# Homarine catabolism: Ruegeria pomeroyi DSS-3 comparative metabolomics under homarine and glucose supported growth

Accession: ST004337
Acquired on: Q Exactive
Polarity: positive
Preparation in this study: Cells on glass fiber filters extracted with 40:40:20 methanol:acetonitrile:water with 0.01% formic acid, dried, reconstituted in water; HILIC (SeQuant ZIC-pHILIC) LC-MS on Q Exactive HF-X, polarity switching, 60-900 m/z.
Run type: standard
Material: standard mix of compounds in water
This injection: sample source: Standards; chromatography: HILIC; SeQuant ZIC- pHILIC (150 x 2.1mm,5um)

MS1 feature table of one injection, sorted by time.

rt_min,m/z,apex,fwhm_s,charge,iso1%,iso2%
6.67,269.1074,2.6e4,6,-,-,-
6.67,67.0298,1.9e4,29,-,-,-
6.67,164.1070,1.6e4,6,-,-,-
6.68,176.9998,3.9e4,22,-,-,-
6.68,468.1124,2.7e4,13,-,-,-
6.68,216.0667,1.7e4,5,-,-,-
6.68,346.1179,1.6e4,7,-,-,-
6.70,90.0919,6.5e4,44,-,-,-
6.70,115.0505,2.4e4,12,-,-,-
6.72,286.1219,2.8e4,10,-,-,-
6.72,228.2322,2.5e4,42,-,-,-
6.72,128.1071,2.0e4,35,-,-,-
6.72,187.0794,2.0e4,29,-,-,-
6.72,182.1176,1.7e4,17,-,-,-
6.72,120.0654,1.6e4,23,-,-,-
6.73,98.9846,3.7e4,29,-,-,-
6.73,242.1576,2.9e4,4,-,-,-
6.73,174.1124,2.1e4,7,-,-,-
6.73,193.1587,2.1e4,33,-,-,-
6.73,224.1644,1.8e4,18,-,-,-
6.75,142.1169,2.0e4,31,-,-,-
6.76,136.0870,2.3e4,7,-,-,-
6.76,244.1907,1.8e4,6,-,-,-
6.76,277.0956,1.8e4,8,-,-,-
6.76,107.0858,1.7e4,13,-,-,-
6.76,153.0770,1.7e4,9,-,-,-
6.76,226.0532,1.5e4,9,-,-,-
6.78,172.0968,3.5e4,38,-,-,-
6.78,149.0822,1.8e4,7,-,-,-
6.78,102.0554,1.6e4,29,-,-,-
6.79,88.0511,4.5e4,30,-,-,-
6.79,162.1278,1.7e4,32,-,-,-
6.79,365.3164,1.5e4,8,-,-,-
6.79,164.1070,1.5e4,9,-,-,-
6.81,156.1384,2.1e4,32,-,-,-
6.81,133.0626,2.1e4,13,-,-,-
6.82,370.2334,7.1e4,20,-,-,-
6.82,115.0950,2.8e4,36,-,-,-
6.82,537.1659,2.8e4,54,-,-,-
6.82,180.1019,2.5e4,37,-,-,-
6.82,142.0863,2.5e4,42,-,-,-
6.82,392.2874,2.4e4,24,-,-,-
6.82,371.3267,1.8e4,28,-,-,-
6.82,394.3528,1.8e4,19,-,-,-
6.82,215.0877,1.7e4,20,-,-,-
6.84,278.1126,5.4e4,42,-,-,-
6.84,162.1107,1.8e4,20,-,-,-
6.84,469.4364,1.8e4,13,-,-,-
6.85,173.1285,1.5e5,25,-,-,-
6.85,210.0793,1.2e5,19,-,-,-
6.85,176.0658,3.8e4,19,-,-,-
6.85,372.0957,1.8e4,26,-,-,-
6.85,144.1383,1.5e4,5,-,-,-
6.87,191.1642,1.5e4,7,-,-,-
6.89,425.3008,4.1e4,32,-,-,-
6.89,133.0634,2.6e4,10,-,-,-
6.89,306.1810,2.3e4,41,-,-,-
6.89,197.1284,2.1e4,29,-,-,-
6.89,165.1468,1.8e4,29,-,-,-
6.89,146.0812,1.7e4,6,-,-,-
6.89,196.0805,1.5e4,6,-,-,-
6.90,87.1003,1.2e5,21,-,-,-
6.90,133.0992,4.5e4,18,-,-,-
6.90,62.9825,2.6e4,37,-,-,-
6.90,611.2163,2.5e4,27,-,-,-
6.90,189.1233,1.6e4,15,-,-,-
6.90,371.3628,1.4e4,8,-,-,-
6.92,144.0655,9.5e4,87,-,-,-
6.92,154.0443,1.7e4,11,-,-,-
6.93,225.2073,1.4e5,96,-,-,-
6.93,338.0820,7.1e4,33,-,-,-
6.93,156.0516,3.6e4,18,-,-,-
6.93,126.0915,2.2e4,39,-,-,-
6.93,174.1318,2.1e4,16,-,-,-
6.93,251.2229,1.5e4,12,-,-,-
6.95,126.0551,4.2e4,14,-,-,-
6.95,340.1794,2.6e4,18,-,-,-
6.95,210.0584,1.8e4,27,-,-,-
6.95,345.1843,1.8e4,19,-,-,-
6.95,315.1581,1.7e4,9,-,-,-
6.96,110.0716,1.7e5,4,-,-,-
6.96,140.0819,1.6e5,4,-,-,-
6.96,124.0871,1.5e5,4,-,-,-
6.96,123.0667,1.2e5,4,-,-,-
6.96,136.0870,1.1e5,4,-,-,-
6.96,151.0972,8.6e4,4,-,-,-
6.96,154.0975,8.3e4,4,-,-,-
6.96,149.0822,7.8e4,5,-,-,-
6.96,99.0670,5.0e4,6,-,-,-
6.96,152.0818,4.8e4,4,-,-,-
6.96,169.1084,4.7e4,4,-,-,-
6.96,108.0560,4.7e4,5,-,-,-
6.96,213.0903,4.7e4,18,-,-,-
6.96,426.2162,4.2e4,20,-,-,-
6.96,139.0866,3.0e4,7,-,-,-
6.96,168.1132,2.0e4,5,-,-,-
6.96,85.0403,1.7e4,13,-,-,-
6.96,120.0907,1.7e4,27,-,-,-
6.98,61.0485,2.3e4,17,-,-,-
6.98,493.3269,2.0e4,35,-,-,-
6.98,244.1907,2.0e4,14,-,-,-
6.98,95.0189,1.9e4,28,-,-,-
6.98,275.1751,1.8e4,17,-,-,-
6.98,336.3106,1.6e4,6,-,-,-
6.99,352.1713,1.4e5,31,1,17,-
6.99,339.1762,1.2e5,35,-,-,-
6.99,527.1882,8.8e4,37,1,28,-
6.99,190.0499,4.7e4,68,-,-,-
6.99,155.0564,2.7e4,14,-,-,-
6.99,300.1264,2.0e4,18,-,-,-
6.99,354.0563,1.6e4,8,-,-,-
7.01,355.1710,4.0e4,23,-,-,-
7.01,130.0500,3.2e4,43,-,-,-
7.01,257.2224,1.9e4,7,-,-,-
7.01,247.1652,1.7e4,21,-,-,-
7.01,144.1383,1.6e4,18,-,-,-
7.02,119.0606,1.3e5,43,-,-,-
7.02,394.0776,2.5e4,31,-,-,-
7.02,109.1015,2.5e4,9,-,-,-
7.02,149.0597,1.7e4,16,-,-,-
7.02,174.1853,1.7e4,22,-,-,-
7.02,84.0813,1.7e4,9,-,-,-
7.04,90.0555,3.8e4,37,-,-,-
7.04,367.2074,2.1e4,23,-,-,-
7.04,224.1645,2.0e4,8,-,-,-
7.04,175.0714,1.7e4,10,-,-,-
7.04,237.1963,1.6e4,9,-,-,-
7.04,146.0812,1.6e4,10,-,-,-
7.06,116.0709,4.9e4,52,-,-,-
7.06,342.2022,4.4e4,29,-,-,-
7.06,189.0870,3.6e4,41,-,-,-
7.06,423.1828,2.4e4,28,-,-,-
7.06,554.2318,2.1e4,20,-,-,-
7.06,131.1180,1.7e4,15,-,-,-
7.06,302.1472,1.5e4,7,-,-,-
7.07,166.0499,2.8e4,34,-,-,-
7.07,334.0719,2.5e4,33,-,-,-
7.07,438.3790,2.0e4,7,-,-,-
7.07,182.1177,1.9e4,9,-,-,-
7.07,197.0533,1.8e4,20,-,-,-
7.07,198.1125,1.8e4,21,-,-,-
7.07,200.1280,1.6e4,9,-,-,-
7.09,147.0805,4.4e4,41,-,-,-
7.09,84.0580,2.2e4,36,-,-,-
7.09,229.1914,2.0e4,6,-,-,-
7.09,144.1019,1.9e4,22,-,-,-
7.09,222.1488,1.7e4,12,-,-,-
7.10,194.1176,1.7e5,61,-,-,-
7.10,250.1778,1.9e4,14,-,-,-
7.10,150.1126,1.8e4,7,-,-,-
7.10,72.0451,1.8e4,30,-,-,-
7.12,182.0480,4.1e4,36,-,-,-
7.12,84.0450,2.9e4,22,-,-,-
7.12,133.0635,2.4e4,19,-,-,-
7.13,316.1882,5.8e4,25,-,-,-
7.13,397.2695,3.4e4,46,-,-,-
7.13,124.8975,1.9e4,12,-,-,-
7.16,233.1143,1.7e5,7,-,-,-
7.16,204.1241,1.6e5,4,-,-,-
7.16,100.0510,1.4e5,4,-,-,-
7.16,135.0667,1.4e5,6,-,-,-
7.16,196.1082,1.3e5,3,-,-,-
7.16,141.0659,1.2e5,5,-,-,-
7.16,232.1195,1.2e5,5,-,-,-
7.16,195.1238,1.2e5,4,-,-,-
7.16,111.0669,1.1e5,4,-,-,-
7.16,96.0562,1.1e5,6,-,-,-
7.16,99.0921,1.0e5,5,-,-,-
7.16,195.0879,9.9e4,4,-,-,-
7.16,245.1148,9.1e4,4,-,-,-
7.16,142.0612,8.5e4,3,-,-,-
7.16,117.1025,8.2e4,5,-,-,-
7.16,143.0815,8.1e4,4,-,-,-
7.16,141.1022,7.8e4,3,-,-,-
7.16,262.1418,7.7e4,7,-,-,-
7.16,246.1347,7.6e4,6,-,-,-
7.16,107.0607,7.1e4,4,-,-,-
7.16,113.1076,7.1e4,4,-,-,-
7.16,237.1095,6.7e4,4,-,-,-
7.16,127.0504,6.6e4,4,-,-,-
7.16,153.1022,6.4e4,6,-,-,-
7.16,129.0660,6.3e4,5,-,-,-
7.16,198.1236,5.5e4,7,-,-,-
7.16,155.0815,5.4e4,6,-,-,-
7.16,127.0615,5.3e4,4,-,-,-
7.16,244.1187,5.3e4,4,-,-,-
7.16,133.0761,5.0e4,5,-,-,-
7.16,228.1238,4.8e4,6,-,-,-
7.16,217.1079,4.7e4,4,-,-,-
7.16,231.0978,4.5e4,12,-,-,-
7.16,170.1288,4.4e4,4,-,-,-
7.16,162.0769,4.4e4,7,-,-,-
7.16,257.1503,3.7e4,6,-,-,-
7.16,130.0613,2.9e4,12,-,-,-
7.16,245.1501,2.5e4,6,-,-,-
7.18,145.0972,1.6e5,3,-,-,-
7.18,84.0562,1.1e5,5,-,-,-
7.18,157.0972,5.5e4,5,-,-,-
7.18,213.1234,5.0e4,7,-,-,-
7.18,100.0397,5.0e4,34,-,-,-
